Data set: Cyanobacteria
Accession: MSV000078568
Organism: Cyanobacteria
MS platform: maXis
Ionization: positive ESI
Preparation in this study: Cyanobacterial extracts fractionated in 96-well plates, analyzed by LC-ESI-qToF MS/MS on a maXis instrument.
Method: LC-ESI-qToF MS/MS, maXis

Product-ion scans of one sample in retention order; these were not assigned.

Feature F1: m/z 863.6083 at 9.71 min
158.9694 ... 4010
164.9152 ... 4492
226.9503 ... 9999
252.8626 ... 2887
270.9764 ... 2299
278.2238 ... 2460
284.2690 ... 2726
357.1453 ... 2246
369.1548 ... 2246
430.9146 ... 2942
438.4927 ... 2726
466.5299 ... 2407
474.9318 ... 2299
498.9013 ... 3367
558.8657 ... 2513
574.5076 ... 2299
595.8611 ... 2352
621.4133 ... 2407
660.4327 ... 2460
665.4509 ... 4704
773.5715 ... 3101
794.8870 ... 2352
801.6226 ... 2781
836.9010 ... 2834
859.6693 ... 4813
860.6240 ... 2299
860.7270 ... 2299
861.5999 ... 3477

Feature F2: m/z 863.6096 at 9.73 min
148.0002 ... 173
226.9513 ... 1052
258.8884 ... 217
259.2343 ... 185
277.2157 ... 181
320.8700 ... 189
354.9037 ... 177
371.1650 ... 276
422.8868 ... 217
430.9182 ... 272
523.5885 ... 177
580.3655 ... 205
646.4391 ... 173
657.1589 ... 217
662.4304 ... 173
663.4280 ... 197
685.2919 ... 189
702.8440 ... 268
774.0312 ... 173
792.1348 ... 181
796.9670 ... 193
848.1938 ... 201
859.6951 ... 220
860.6674 ... 209
860.9045 ... 197
861.6161 ... 370
861.6652 ... 177
863.6202 ... 9999

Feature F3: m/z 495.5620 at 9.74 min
90.9739 ... 544
123.0749 ... 445
158.9640 ... 2114
159.9721 ... 630
174.0151 ... 568
226.9523 ... 9999
240.2307 ... 532
241.2682 ... 457
244.2883 ... 507
294.9385 ... 1113
295.7828 ... 519
312.3367 ... 544
357.1491 ... 544
362.9239 ... 729
389.2614 ... 507
430.0621 ... 445
441.2892 ... 532
453.7498 ... 606
458.3097 ... 445
463.7704 ... 494
468.2983 ... 445
486.0112 ... 519
492.2852 ... 556
492.4720 ... 1063
493.2477 ... 470
493.2989 ... 457
493.4582 ... 630
495.5651 ... 2905

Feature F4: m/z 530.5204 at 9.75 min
97.1100 ... 370
158.9588 ... 555
187.1079 ... 347
223.1739 ... 316
226.9539 ... 1721
227.9592 ... 216
254.8542 ... 309
323.1523 ... 285
340.0375 ... 270
362.9314 ... 293
367.0022 ... 324
370.2115 ... 301
383.2936 ... 332
430.9156 ... 278
432.2568 ... 378
465.2078 ... 324
466.3201 ... 417
488.8809 ... 347
495.3481 ... 301
498.5910 ... 309
528.3969 ... 231
528.5486 ... 432
530.5257 ... 9999

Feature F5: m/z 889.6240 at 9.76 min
211.2008 ... 684
225.1433 ... 896
226.9525 ... 2149
228.9574 ... 716
265.2479 ... 782
266.2536 ... 814
310.2844 ... 700
320.8705 ... 1058
327.0813 ... 716
400.8029 ... 716
430.9105 ... 814
468.3248 ... 700
492.4602 ... 700
493.5471 ... 765
498.8932 ... 733
549.4761 ... 798
561.4523 ... 749
574.4608 ... 798
589.5350 ... 716
685.4908 ... 782
686.4968 ... 831
702.8766 ... 896
750.5927 ... 879
756.3901 ... 1091
825.7075 ... 945
827.6640 ... 716
887.7263 ... 733
889.6343 ... 9999

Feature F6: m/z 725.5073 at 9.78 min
107.0641 ... 660
126.9534 ... 537
158.9674 ... 503
202.9883 ... 492
211.2128 ... 559
216.9211 ... 638
226.2169 ... 503
285.2519 ... 895
292.1977 ... 593
301.7135 ... 492
372.1636 ... 514
403.3135 ... 481
469.2802 ... 3088
470.2736 ... 783
497.3030 ... 1387
530.5344 ... 526
548.5499 ... 705
608.9086 ... 604
647.4991 ... 492
653.4372 ... 537
659.4491 ... 492
660.8033 ... 514
662.4362 ... 481
685.4344 ... 995
686.4415 ... 1319
687.4525 ... 615
723.4812 ... 660
725.5177 ... 9999

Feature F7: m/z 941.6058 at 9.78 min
90.9837 ... 646
131.0648 ... 646
158.9658 ... 1128
226.9544 ... 2159
243.9439 ... 688
294.9367 ... 770
347.0906 ... 619
356.2558 ... 646
362.9329 ... 1197
430.9097 ... 1334
435.3164 ... 715
549.4610 ... 633
566.9695 ... 633
585.9708 ... 784
634.8781 ... 729
659.3636 ... 963
661.3828 ... 660
685.3702 ... 2063
686.3897 ... 646
770.8446 ... 784
779.5494 ... 853
802.5477 ... 949
805.8341 ... 770
814.4776 ... 660
918.9405 ... 825
939.6447 ... 674
939.7620 ... 646
941.6156 ... 9999

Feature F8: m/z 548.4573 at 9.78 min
142.9413 ... 929
188.1031 ... 970
226.9480 ... 1172
244.9987 ... 1010
280.9132 ... 707
292.1943 ... 768
310.8624 ... 768
331.9695 ... 707
371.8333 ... 1091
382.1303 ... 848
427.3276 ... 1252
437.3907 ... 768
464.5135 ... 748
508.5381 ... 1535
509.5469 ... 727
535.8693 ... 1111
545.3547 ... 2181
545.5538 ... 666
545.8798 ... 868
546.3712 ... 748
546.4854 ... 1999
546.6611 ... 788
548.4653 ... 9999

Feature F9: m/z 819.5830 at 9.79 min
158.9641 ... 3097
159.9676 ... 3379
164.9260 ... 3167
226.9515 ... 9154
244.9800 ... 3660
276.9449 ... 3097
284.2697 ... 3801
326.8912 ... 2956
339.2936 ... 3519
407.2692 ... 3238
430.9119 ... 3660
447.8951 ... 3027
449.0709 ... 2745
535.3268 ... 2745
536.3254 ... 4786
612.4887 ... 2956
620.4114 ... 4718
630.4018 ... 3519
634.8965 ... 2815
683.3627 ... 4786
749.5870 ... 2886
750.5408 ... 4927
750.5829 ... 3871
751.5361 ... 9999
752.5326 ... 4577
807.6202 ... 2815
817.0068 ... 2815
817.5775 ... 4927

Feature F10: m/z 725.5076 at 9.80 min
130.0439 ... 327
159.0578 ... 292
165.0945 ... 292
183.0501 ... 281
185.0452 ... 281
226.9494 ... 876
243.0776 ... 269
252.9711 ... 310
253.1421 ... 304
285.2368 ... 450
362.9308 ... 310
469.2764 ... 999
470.2774 ... 631
491.4637 ... 281
497.3121 ... 894
498.3699 ... 286
583.8917 ... 321
610.9532 ... 298
657.3771 ... 479
685.4370 ... 380
686.4451 ... 403
687.4238 ... 386
721.4709 ... 339
723.4390 ... 345
723.4800 ... 409
723.5920 ... 386
723.6334 ... 403
725.5182 ... 9999

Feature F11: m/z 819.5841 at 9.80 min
142.9407 ... 362
143.0460 ... 254
158.9650 ... 749
226.9515 ... 1008
277.9195 ... 314
278.2130 ... 260
285.2491 ... 326
299.1405 ... 368
446.8934 ... 260
467.5294 ... 296
469.2756 ... 405
523.3104 ... 447
535.3242 ... 308
542.9547 ... 332
556.3114 ... 344
621.4224 ... 374
648.4769 ... 266
704.9847 ... 296
750.5936 ... 465
751.5347 ... 652
751.5989 ... 302
752.5289 ... 893
753.4908 ... 278
756.3930 ... 266
760.7924 ... 290
813.4898 ... 272
816.0630 ... 302
819.5957 ... 9999

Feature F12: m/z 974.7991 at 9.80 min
44.9626 ... 864
62.0324 ... 864
158.9659 ... 1650
180.9909 ... 982
226.9512 ... 6108
232.9085 ... 1238
301.1746 ... 884
361.2538 ... 1041
362.9287 ... 2514
363.9337 ... 1061
430.8728 ... 1022
430.9174 ... 2593
452.5145 ... 904
466.5379 ... 9999
467.5398 ... 3103
468.5404 ... 864
469.5021 ... 1022
566.8925 ... 1218
603.5045 ... 884
634.8795 ... 962
651.4295 ... 884
667.2647 ... 904
702.8676 ... 1847
715.3788 ... 1415
770.8522 ... 1493
838.8424 ... 2201
909.3620 ... 1041
972.7535 ... 1139

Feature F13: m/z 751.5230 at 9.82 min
115.0378 ... 260
127.0387 ... 298
226.9550 ... 252
239.2727 ... 217
249.1647 ... 226
285.2400 ... 354
286.2379 ... 260
342.6846 ... 247
362.9245 ... 337
430.9146 ... 354
469.2779 ... 840
470.2758 ... 661
495.2852 ... 260
496.2970 ... 328
497.3140 ... 627
498.3041 ... 307
523.3249 ... 691
524.3474 ... 460
566.9020 ... 256
619.3896 ... 388
686.3713 ... 222
688.4531 ... 277
710.3350 ... 230
717.4598 ... 239
747.8577 ... 320
748.8693 ... 392
749.5189 ... 426
751.5328 ... 9999

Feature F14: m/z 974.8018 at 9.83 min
165.8982 ... 939
226.9523 ... 9999
242.9173 ... 978
320.8668 ... 900
362.9287 ... 3347
363.0214 ... 1037
371.1654 ... 900
392.0465 ... 900
430.9094 ... 2446
466.5328 ... 8236
466.9390 ... 998
467.5370 ... 3405
468.5517 ... 1076
508.5468 ... 1155
566.8892 ... 920
629.0820 ... 1017
634.8901 ... 1859
634.9503 ... 1037
635.8784 ... 1409
702.8638 ... 2054
704.8984 ... 939
706.2252 ... 959
770.8477 ... 3308
804.8497 ... 1722
832.4407 ... 939
838.8340 ... 1722
854.5295 ... 959
906.8255 ... 1076

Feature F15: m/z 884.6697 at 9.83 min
142.9386 ... 1289
158.9666 ... 1604
226.9489 ... 3266
265.2446 ... 1376
277.2109 ... 1175
284.2880 ... 1633
309.2803 ... 6503
355.2453 ... 1175
362.9250 ... 2378
368.1046 ... 1376
430.9107 ... 1633
469.2919 ... 1376
473.3205 ... 1203
498.3198 ... 1346
498.9064 ... 2206
645.5142 ... 1203
677.4645 ... 1261
702.8532 ... 2378
716.3857 ... 1548
725.4775 ... 1289
749.5255 ... 1261
750.5507 ... 1203
751.5344 ... 9999
752.5311 ... 6791
828.6961 ... 1203
861.3901 ... 1289
881.5845 ... 1289
884.6769 ... 2063

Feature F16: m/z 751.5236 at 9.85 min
121.1001 ... 164
135.1159 ... 128
203.0665 ... 146
211.2019 ... 203
226.9513 ... 323
286.2465 ... 128
362.9232 ... 222
413.2548 ... 136
430.1971 ... 133
447.2862 ... 143
469.2719 ... 732
470.2740 ... 162
495.2877 ... 550
496.2880 ... 195
497.3056 ... 521
498.3068 ... 169
523.3289 ... 545
524.3255 ... 195
525.3188 ... 149
533.3723 ... 128
566.8920 ... 130
620.4597 ... 138
705.4507 ... 128
721.0756 ... 151
747.8427 ... 169
749.4604 ... 188
749.5049 ... 190
751.5296 ... 9999

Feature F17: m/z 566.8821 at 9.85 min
138.0813 ... 781
158.9629 ... 4846
175.9230 ... 871
200.9452 ... 925
226.9494 ... 5610
265.2792 ... 889
268.3003 ... 762
279.1533 ... 998
294.9401 ... 2141
311.2554 ... 817
313.2678 ... 1416
328.3264 ... 980
339.2843 ... 853
362.9236 ... 9999
387.9540 ... 708
402.9235 ... 835
430.9124 ... 5663
464.5070 ... 1470
478.5239 ... 726
500.9780 ... 908
522.5630 ... 1343
530.5330 ... 744
531.3474 ... 690
533.3355 ... 690
549.4897 ... 798
551.5588 ... 690
564.3630 ... 889
564.5002 ... 835

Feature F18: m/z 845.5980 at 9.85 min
142.9390 ... 732
221.1146 ... 718
226.9489 ... 1544
291.2137 ... 623
293.2139 ... 799
306.9398 ... 637
311.2957 ... 637
336.9424 ... 840
362.9404 ... 759
430.9137 ... 1030
431.9076 ... 637
446.8977 ... 610
465.3175 ... 745
474.2110 ... 569
550.3257 ... 583
569.3616 ... 569
579.4011 ... 637
626.8257 ... 569
646.4435 ... 569
648.4374 ... 596
714.4314 ... 1003
777.5731 ... 732
781.5324 ... 583
838.4656 ... 610
838.8459 ... 610
843.5598 ... 637
843.7521 ... 664
845.6071 ... 9999

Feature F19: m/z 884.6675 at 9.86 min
130.8727 ... 2085
155.9650 ... 1731
158.9640 ... 2580
159.1171 ... 1555
226.9489 ... 4665
228.9526 ... 1449
310.2784 ... 2367
362.9306 ... 2297
401.9574 ... 1766
421.3116 ... 2156
430.9227 ... 3923
461.0347 ... 1520
497.3080 ... 3532
498.3105 ... 1484
498.8901 ... 1555
534.3839 ... 2049
658.4330 ... 1555
683.8634 ... 1590
746.8718 ... 1484
751.5269 ... 9999
752.5341 ... 3640
752.6469 ... 1484
821.6100 ... 2510
828.9905 ... 1802
880.7092 ... 1449
881.6787 ... 2861
882.6014 ... 1520
884.6733 ... 1590

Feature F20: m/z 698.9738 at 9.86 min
136.1078 ... 749
153.1890 ... 713
158.9627 ... 2688
191.1547 ... 969
226.9507 ... 9999
227.9669 ... 1152
235.1268 ... 768
272.9112 ... 859
294.9382 ... 2157
311.2887 ... 841
326.8749 ... 768
343.1329 ... 878
362.9237 ... 2925
387.3585 ... 786
425.1353 ... 859
430.9149 ... 6655
491.4607 ... 951
498.8959 ... 933
499.9051 ... 768
561.3895 ... 1078
561.8414 ... 749
566.8871 ... 3054
567.8921 ... 933
605.5312 ... 896
629.4091 ... 713
634.4312 ... 878
634.8712 ... 1517
662.4630 ... 804

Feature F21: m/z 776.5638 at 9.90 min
129.0582 ... 1030
158.9645 ... 735
216.9217 ... 817
226.9495 ... 1977
321.2874 ... 785
362.9292 ... 1307
371.1691 ... 670
428.0591 ... 833
430.9230 ... 1030
437.1643 ... 833
444.9088 ... 735
514.4402 ... 1013
523.3245 ... 1323
523.5798 ... 703
524.3359 ... 653
626.8627 ... 882
638.9882 ... 686
644.3466 ... 785
646.4590 ... 719
706.4894 ... 653
740.9745 ... 703
755.7216 ... 752
772.8527 ... 1258
773.6523 ... 768
773.8603 ... 1209
774.8691 ... 1569
774.9954 ... 768
776.5703 ... 9999

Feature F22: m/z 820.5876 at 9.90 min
226.9486 ... 1381
227.9477 ... 921
239.2357 ... 1272
264.1276 ... 921
286.2575 ... 921
294.9485 ... 1228
447.2835 ... 986
455.3624 ... 943
466.5304 ... 1425
468.9491 ... 1074
469.2896 ... 943
495.2975 ... 2279
499.3097 ... 1030
524.3359 ... 1162
527.8231 ... 1074
534.2891 ... 1052
547.3765 ... 1008
550.4957 ... 943
621.4189 ... 1447
732.8552 ... 965
751.5287 ... 9999
752.5331 ... 4209
753.5469 ... 3246
754.5498 ... 1600
773.5160 ... 1228
817.5111 ... 1052
818.5745 ... 1447
820.5974 ... 4474

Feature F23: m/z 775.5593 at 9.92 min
148.0003 ... 240
158.9642 ... 188
169.0788 ... 184
200.9516 ... 210
226.9517 ... 466
227.9554 ... 291
267.1732 ... 201
284.2721 ... 248
350.3302 ... 188
362.9240 ... 552
366.3123 ... 201
371.1730 ... 291
430.9150 ... 462
439.1453 ... 235
495.2875 ... 295
498.8914 ... 265
499.8970 ... 205
513.4407 ... 210
522.5992 ... 295
608.4064 ... 188
702.8763 ... 253
704.8666 ... 188
771.5229 ... 222
772.6131 ... 205
772.7922 ... 201
772.8499 ... 274
773.8644 ... 201
775.5672 ... 9999

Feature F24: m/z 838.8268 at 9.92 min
158.9597 ... 889
165.0918 ... 738
225.8731 ... 738
226.9531 ... 9999
227.9568 ... 939
228.9573 ... 906
229.9581 ... 1241
233.1964 ... 1074
277.2192 ... 872
296.9959 ... 906
309.2754 ... 3557
310.2795 ... 1057
311.2898 ... 839
357.1419 ... 755
362.9255 ... 2734
379.9106 ... 755
430.9106 ... 2114
498.8993 ... 2080
566.4755 ... 738
566.8860 ... 3354
567.8957 ... 1795
634.4514 ... 1040
634.8669 ... 889
637.4125 ... 906
702.8609 ... 2851
703.8579 ... 1376
770.8600 ... 1980
809.8820 ... 856

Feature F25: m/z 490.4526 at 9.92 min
158.9671 ... 806
216.9284 ... 645
226.9505 ... 1864
227.9527 ... 699
237.1013 ... 771
337.2323 ... 681
354.8965 ... 681
355.0652 ... 663
357.1532 ... 968
371.1691 ... 699
420.8925 ... 645
421.1212 ... 806
426.1468 ... 681
427.3842 ... 752
443.2859 ... 771
487.3279 ... 699
488.3566 ... 699
488.4440 ... 1039
488.8410 ... 896
490.4570 ... 9999

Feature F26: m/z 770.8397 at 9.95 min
158.9648 ... 3383
160.9609 ... 1026
175.1016 ... 1070
226.9523 ... 9999
263.1300 ... 1877
283.2621 ... 1616
287.1952 ... 1070
301.2151 ... 1070
330.2569 ... 1026
346.2274 ... 1048
362.9293 ... 3603
430.9154 ... 4606
433.7734 ... 1005
470.9479 ... 1179
478.5226 ... 1005
481.5223 ... 1092
498.9061 ... 6093
499.9025 ... 1965
528.7806 ... 1005
566.8858 ... 5805
633.4237 ... 1420
634.4316 ... 1703
634.8759 ... 1506
638.4167 ... 1005
702.8661 ... 1855
703.8546 ... 1026
768.5989 ... 1376
770.8420 ... 2096

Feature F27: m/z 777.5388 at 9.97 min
158.9602 ... 1415
183.0639 ... 1078
226.9526 ... 3370
241.0686 ... 1909
243.0835 ... 1819
244.0936 ... 1056
263.2361 ... 1056
313.2821 ... 1550
314.2804 ... 1123
337.2744 ... 3549
434.1886 ... 1034
463.4085 ... 1213
464.3214 ... 1034
495.2930 ... 1393
497.3095 ... 9792
498.3139 ... 4558
499.3134 ... 1326
521.3092 ... 5820
522.3040 ... 1415
551.3062 ... 1034
614.8610 ... 1393
639.4890 ... 1078
646.4200 ... 1213
773.8724 ... 1326
774.5612 ... 1056
774.8028 ... 1078
774.8798 ... 1303
775.5714 ... 9999

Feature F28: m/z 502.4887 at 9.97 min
158.9627 ... 9999
226.9531 ... 7449
227.9552 ... 3367
229.0727 ... 3777
271.1213 ... 3675
320.8699 ... 3777
364.9258 ... 4185
368.2054 ... 4185
404.2220 ... 5000
424.4332 ... 4900
432.9662 ... 5615
434.9436 ... 4082
437.2408 ... 3470
465.8364 ... 4082
500.4965 ... 3572

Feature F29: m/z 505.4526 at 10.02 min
145.0456 ... 397
158.9995 ... 413
226.9972 ... 445
242.9791 ... 397
256.3142 ... 615
257.3147 ... 729
271.3220 ... 486
284.3524 ... 705
300.9473 ... 381
340.0169 ... 397
362.9902 ... 445
369.2553 ... 397
371.2326 ... 907
388.9180 ... 478
410.0309 ... 381
421.2167 ... 381
427.9585 ... 372
436.0911 ... 389
439.2519 ... 372
454.9259 ... 405
475.0521 ... 372
484.1700 ... 413
502.4560 ... 656
502.5899 ... 9999
503.4077 ... 372
503.4970 ... 478
503.5913 ... 5303
503.9248 ... 542

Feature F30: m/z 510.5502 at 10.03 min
200.2424 ... 3576
226.2859 ... 2788
226.9930 ... 2303
242.1183 ... 2363
242.9738 ... 2424
254.2965 ... 2363
256.3102 ... 8666
257.3162 ... 2303
271.3384 ... 2424
282.3281 ... 6786
284.3444 ... 9999
326.4016 ... 3091
333.2508 ... 2727
340.4134 ... 2485
349.2459 ... 2303
395.7622 ... 2788
471.8130 ... 2485
473.4874 ... 2727
474.3713 ... 3213
474.4190 ... 2968
489.8928 ... 2910
506.2868 ... 2910
506.5754 ... 2910
507.3842 ... 2424
507.5605 ... 6786
508.3170 ... 2605
508.5765 ... 5209
508.8242 ... 2666

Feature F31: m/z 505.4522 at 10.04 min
208.1152 ... 364
227.9533 ... 356
255.2265 ... 413
256.2682 ... 631
257.2717 ... 469
271.2651 ... 356
284.2972 ... 477
299.0028 ... 405
309.3275 ... 453
333.3705 ... 372
353.0927 ... 340
362.9312 ... 356
366.8199 ... 340
372.1624 ... 453
376.8156 ... 356
379.3656 ... 380
380.4012 ... 348
438.1027 ... 380
439.1544 ... 477
468.5626 ... 534
470.2095 ... 388
492.1830 ... 396
502.3425 ... 364
502.4972 ... 9999
503.3172 ... 655
503.5001 ... 7488
503.7838 ... 453
503.8210 ... 356

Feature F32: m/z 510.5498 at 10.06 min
226.2265 ... 416
226.9532 ... 802
235.1296 ... 396
241.0372 ... 376
242.7302 ... 436
256.2643 ... 1128
257.2653 ... 465
258.2730 ... 436
270.3252 ... 426
271.2782 ... 386
284.2966 ... 1198
285.3012 ... 426
305.7852 ... 426
319.1552 ... 396
324.3632 ... 465
325.3388 ... 465
340.3524 ... 446
357.1457 ... 455
371.1585 ... 455
445.3760 ... 386
480.5314 ... 446
501.1592 ... 406
507.2963 ... 574
507.4619 ... 851
508.4875 ... 633
508.5470 ... 9999
508.6527 ... 446
510.5534 ... 2485

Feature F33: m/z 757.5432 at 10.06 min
158.9616 ... 2237
226.9502 ... 2439
250.1805 ... 887
265.9712 ... 1028
277.1432 ... 1572
277.1763 ... 1553
279.1708 ... 907
362.9257 ... 1612
430.9206 ... 1129
551.8323 ... 907
621.4210 ... 5888
622.4069 ... 1733
624.8365 ... 1109
628.3887 ... 948
679.4742 ... 948
688.5840 ... 1492
689.4653 ... 988
691.3895 ... 846
691.4872 ... 907
692.4465 ... 846
702.8608 ... 1129
736.6154 ... 867
754.5342 ... 1189
754.6673 ... 1472
755.6620 ... 927
755.7923 ... 887
756.0001 ... 1028
757.5524 ... 9999

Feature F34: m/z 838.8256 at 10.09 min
158.9647 ... 1511
173.1504 ... 576
226.9516 ... 9999
228.9555 ... 691
279.1468 ... 589
294.9348 ... 986
299.0921 ... 589
353.2982 ... 602
362.9280 ... 2754
363.9378 ... 717
430.9155 ... 4494
431.9111 ... 756
432.9114 ... 576
469.9202 ... 615
493.1367 ... 640
498.8994 ... 3381
547.3776 ... 576
566.8896 ... 5068
567.8868 ... 1152
580.4769 ... 627
634.8774 ... 1843
634.9580 ... 602
702.4477 ... 832
702.8644 ... 5209
770.8439 ... 1485
770.9139 ... 934
835.6534 ... 768
838.8245 ... 934

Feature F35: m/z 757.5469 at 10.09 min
158.9595 ... 622
226.9528 ... 1010
277.1369 ... 531
424.4240 ... 635
430.9138 ... 531
439.3237 ... 544
444.3977 ... 570
450.4634 ... 505
493.3401 ... 596
494.3351 ... 596
515.4121 ... 531
557.0670 ... 505
583.9683 ... 596
621.4110 ... 1955
622.4095 ... 1399
623.4132 ... 674
624.4100 ... 674
676.9478 ... 518
685.6897 ... 751
689.4023 ... 712
691.4720 ... 777
693.4708 ... 635
728.0162 ... 687
749.1781 ... 583
753.5511 ... 972
754.5924 ... 544
755.6848 ... 557
757.5568 ... 9999

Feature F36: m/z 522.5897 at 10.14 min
207.0814 ... 5636
227.0026 ... 8722
234.0089 ... 4255
237.1767 ... 4361
284.2274 ... 4149
318.9550 ... 4361
320.9215 ... 9999
324.3411 ... 4681
357.2054 ... 5320
385.2579 ... 4149
388.9221 ... 5320
405.4858 ... 5108
430.9971 ... 4255
441.7282 ... 4681
453.2514 ... 4149
453.3949 ... 8934
488.4140 ... 5320
507.4695 ... 4573
508.5999 ... 7129
519.4260 ... 5212
519.5323 ... 5956
520.3682 ... 4043
520.4862 ... 4255
520.6783 ... 8618
520.9191 ... 4361

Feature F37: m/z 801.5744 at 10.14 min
146.1431 ... 2687
158.9955 ... 5427
169.1935 ... 2472
187.0505 ... 3386
218.9576 ... 2419
226.9920 ... 9999
227.9953 ... 2472
286.9686 ... 2526
363.0121 ... 3764
386.4580 ... 2687
430.9973 ... 8919
497.4009 ... 2419
498.4092 ... 3601
498.9901 ... 4890
549.6146 ... 2795
566.9886 ... 4353
567.9948 ... 2902
570.5162 ... 2472
583.9858 ... 3225
601.8333 ... 2472
634.9894 ... 3278
637.5298 ... 2579
666.6023 ... 3118
666.9158 ... 2472
743.8419 ... 2526
784.6789 ... 2472
786.6146 ... 2472
799.8337 ... 2634

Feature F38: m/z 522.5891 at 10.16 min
161.2056 ... 6214
226.9929 ... 9999
236.2858 ... 6892
251.9492 ... 6214
306.9641 ... 5540
320.9247 ... 5812
362.9991 ... 5812
363.9894 ... 6080
367.9757 ... 5268
372.4444 ... 5812
379.4481 ... 5946
388.9336 ... 7972
431.0111 ... 5540
455.4013 ... 5674
467.4402 ... 7160
483.4528 ... 5946
489.8846 ... 6486
501.6049 ... 5540
506.5916 ... 8241
514.4880 ... 6892
518.3322 ... 5540
519.4338 ... 5674
519.5474 ... 5674
520.4257 ... 5540
520.5498 ... 5946
520.6862 ... 9865

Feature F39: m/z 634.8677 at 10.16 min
92.9955 ... 863
158.9926 ... 3640
226.2532 ... 1163
226.9939 ... 9999
228.9945 ... 826
229.1181 ... 826
253.1957 ... 882
265.1165 ... 1050
277.1922 ... 863
282.1914 ... 751
294.9975 ... 1482
307.2780 ... 788
310.3698 ... 807
362.9969 ... 9135
363.9894 ... 938
430.9955 ... 6640
431.9997 ... 1614
498.9964 ... 1444
503.1215 ... 826
507.3713 ... 957
511.6637 ... 769
534.2063 ... 1088
567.0045 ... 844
594.5762 ... 844
613.6776 ... 919
632.6403 ... 769
632.6862 ... 788
633.0157 ... 975

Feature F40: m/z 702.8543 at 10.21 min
149.8852 ... 641
159.0228 ... 3532
180.1304 ... 626
210.2456 ... 790
227.0365 ... 9999
246.0634 ... 611
295.0530 ... 1341
363.0638 ... 2771
369.3323 ... 894
401.3746 ... 641
430.0880 ... 671
431.0733 ... 9389
432.0689 ... 984
447.4055 ... 775
499.0885 ... 2160
500.1127 ... 730
501.2795 ... 641
567.1020 ... 2458
634.6772 ... 998
635.1053 ... 894
635.6836 ... 701
636.6935 ... 641
641.4093 ... 715
641.7219 ... 611
666.1981 ... 671
670.2061 ... 701
682.7597 ... 655
699.2454 ... 984

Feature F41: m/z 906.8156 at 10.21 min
159.0252 ... 1260
227.0363 ... 9999
295.0501 ... 1937
312.0429 ... 709
318.2510 ... 709
363.0621 ... 2629
376.2496 ... 709
404.4763 ... 724
413.9865 ... 756
431.0755 ... 2944
499.0844 ... 2472
500.0682 ... 724
567.0909 ... 2314
573.7274 ... 803
607.6437 ... 913
621.6923 ... 898
624.3751 ... 771
629.5332 ... 771
635.1159 ... 1732
635.6857 ... 787
637.6192 ... 913
703.1243 ... 2236
705.1264 ... 724
771.1361 ... 1543
839.8007 ... 992
841.8079 ... 740
898.3611 ... 787
904.6180 ... 787

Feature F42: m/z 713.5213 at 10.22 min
159.0243 ... 3913
178.1245 ... 4693
206.2218 ... 3564
227.0403 ... 7734
229.0494 ... 3736
238.9810 ... 4347
243.2677 ... 4086
363.0625 ... 3997
371.3110 ... 3564
379.0422 ... 3391
415.4822 ... 3913
423.3410 ... 3564
431.0833 ... 3477
439.3295 ... 3302
441.1545 ... 4347
444.9922 ... 3477
461.1926 ... 4086
507.3360 ... 3391
543.1249 ... 3736
550.8383 ... 4174
553.5229 ... 3391
577.1699 ... 3825
591.7495 ... 3477
608.5762 ... 3913
646.6929 ... 9999
649.6358 ... 3736
673.7300 ... 3391
711.8568 ... 4693

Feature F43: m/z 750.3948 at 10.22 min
142.9852 ... 255
164.9851 ... 392
165.9888 ... 303
199.1689 ... 297
220.0072 ... 267
271.0943 ... 291
325.3670 ... 291
405.0770 ... 279
499.0850 ... 279
509.5980 ... 273
518.8143 ... 350
524.2870 ... 261
613.4667 ... 261
614.7343 ... 332
614.7787 ... 285
618.8262 ... 285
666.6708 ... 285
693.6039 ... 493
694.6161 ... 558
695.6091 ... 463
709.6465 ... 9999
710.6499 ... 4812
711.6476 ... 4528
712.6512 ... 2427
715.0870 ... 261
746.7310 ... 445
747.1151 ... 481
748.8793 ... 463

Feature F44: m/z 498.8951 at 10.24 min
91.0094 ... 455
149.1041 ... 416
159.0226 ... 2466
164.1425 ... 485
199.0622 ... 347
227.0369 ... 9999
228.0347 ... 752
229.0344 ... 356
265.8471 ... 386
285.2011 ... 406
295.0465 ... 921
299.0422 ... 347
320.9874 ... 406
324.9041 ... 366
363.0633 ... 713
363.1465 ... 356
364.0720 ... 455
371.1055 ... 406
431.1206 ... 426
455.4913 ... 376
457.0133 ... 535
468.6558 ... 465
495.4987 ... 356
495.7578 ... 861
496.0236 ... 1050
496.4562 ... 446
496.6647 ... 376
496.7404 ... 416

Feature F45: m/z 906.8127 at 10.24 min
133.1110 ... 784
158.9716 ... 709
159.0209 ... 2649
227.0368 ... 9999
228.0365 ... 1698
291.0730 ... 914
295.0530 ... 1268
363.0638 ... 2873
415.7460 ... 765
431.0766 ... 2313
432.0799 ... 784
433.1894 ... 858
567.0994 ... 1250
587.4868 ... 933
623.6145 ... 858
634.6775 ... 1268
634.7628 ... 877
635.1152 ... 3469
639.3846 ... 840
660.0938 ... 746
703.1219 ... 877
771.1400 ... 3003
771.7191 ... 1008
799.2106 ... 821
839.1515 ... 933
839.9200 ... 1008
840.8065 ... 784
873.1567 ... 895

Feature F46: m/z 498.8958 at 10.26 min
110.0952 ... 491
128.9984 ... 564
133.1295 ... 552
157.0029 ... 552
159.0245 ... 2724
177.1431 ... 528
227.0369 ... 9999
228.0400 ... 2368
294.0964 ... 429
295.0469 ... 822
353.0305 ... 466
363.0561 ... 1166
363.1317 ... 712
364.0919 ... 503
430.4600 ... 638
431.0730 ... 405
443.4656 ... 442
455.5044 ... 466
459.5233 ... 429
495.7555 ... 564
496.0497 ... 724
496.3325 ... 442
496.4433 ... 491
496.5128 ... 528
496.7231 ... 429
496.7698 ... 650
496.9951 ... 478

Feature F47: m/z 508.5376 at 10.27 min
201.2419 ... 4200
227.0380 ... 9999
235.2238 ... 4101
259.2169 ... 4298
301.2908 ... 3900
302.2832 ... 3601
335.4173 ... 3999
357.0922 ... 3699
371.2958 ... 6402
436.6557 ... 3601
438.3960 ... 3699
439.3212 ... 3101
441.3180 ... 4200
441.3933 ... 3999
441.4518 ... 4298
469.1519 ... 3500
504.5831 ... 4499
506.6519 ... 8703
506.7199 ... 8202

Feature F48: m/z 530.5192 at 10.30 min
53.0493 ... 954
119.1236 ... 848
122.9380 ... 1149
144.0748 ... 707
156.1459 ... 707
159.0246 ... 2049
198.8823 ... 689
226.9635 ... 865
227.0374 ... 9999
228.0477 ... 936
257.0647 ... 865
259.0659 ... 972
259.2004 ... 831
329.0137 ... 901
358.0287 ... 1007
363.0676 ... 1236
398.2158 ... 742
423.9798 ... 742
431.0679 ... 1961
448.0747 ... 724
482.6894 ... 707
487.4539 ... 671
496.0257 ... 707
506.4170 ... 831
525.4950 ... 742
528.6525 ... 724
528.7028 ... 1466
528.7453 ... 2420

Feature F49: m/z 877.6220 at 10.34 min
159.0233 ... 2817
212.1980 ... 3591
227.0362 ... 9999
264.2234 ... 3170
363.0583 ... 3098
386.8941 ... 4225
394.7360 ... 3591
421.0009 ... 3170
437.7577 ... 3380
499.0866 ... 2959
537.5447 ... 2959
584.5855 ... 3170
587.7129 ... 3098
589.7654 ... 2959
593.6192 ... 2959
605.4568 ... 3240
693.0272 ... 2887
725.7548 ... 3521
811.3810 ... 4225
833.5778 ... 4014
834.6377 ... 3521
873.8969 ... 3170
874.0131 ... 3591
874.0793 ... 3098
875.0150 ... 4788
875.9354 ... 3451
876.0013 ... 3451
876.0925 ... 5494

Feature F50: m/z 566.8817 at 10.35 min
159.0230 ... 4318
161.0793 ... 530
169.1452 ... 509
227.0366 ... 9999
228.0402 ... 1158
229.0424 ... 476
295.0510 ... 2380
295.0893 ... 595
298.0900 ... 563
363.0625 ... 8280
363.3974 ... 530
364.0642 ... 1775
412.4213 ... 444
431.0765 ... 7118
432.0804 ... 465
466.7046 ... 433
499.0922 ... 638
510.7819 ... 530
529.5007 ... 563
533.0745 ... 465
541.0357 ... 433
547.7369 ... 465
551.7222 ... 476
563.5712 ... 541
563.7064 ... 454
564.6301 ... 541
564.7833 ... 574
565.3398 ... 465

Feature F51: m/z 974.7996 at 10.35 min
159.0255 ... 1093
161.0818 ... 685
173.1473 ... 699
227.0378 ... 9999
228.0378 ... 1166
253.9724 ... 685
255.8568 ... 714
262.9799 ... 1108
295.0479 ... 1078
296.0659 ... 641
363.0632 ... 3293
365.1182 ... 831
389.0042 ... 656
431.0749 ... 2654
431.1376 ... 656
466.7054 ... 1006
499.0860 ... 1691
567.0894 ... 729
635.1200 ... 831
647.3469 ... 947
703.1208 ... 1516
771.1374 ... 1166
777.8228 ... 656
839.1575 ... 1093
839.8079 ... 845
842.7919 ... 699
908.8387 ... 641
972.0577 ... 729
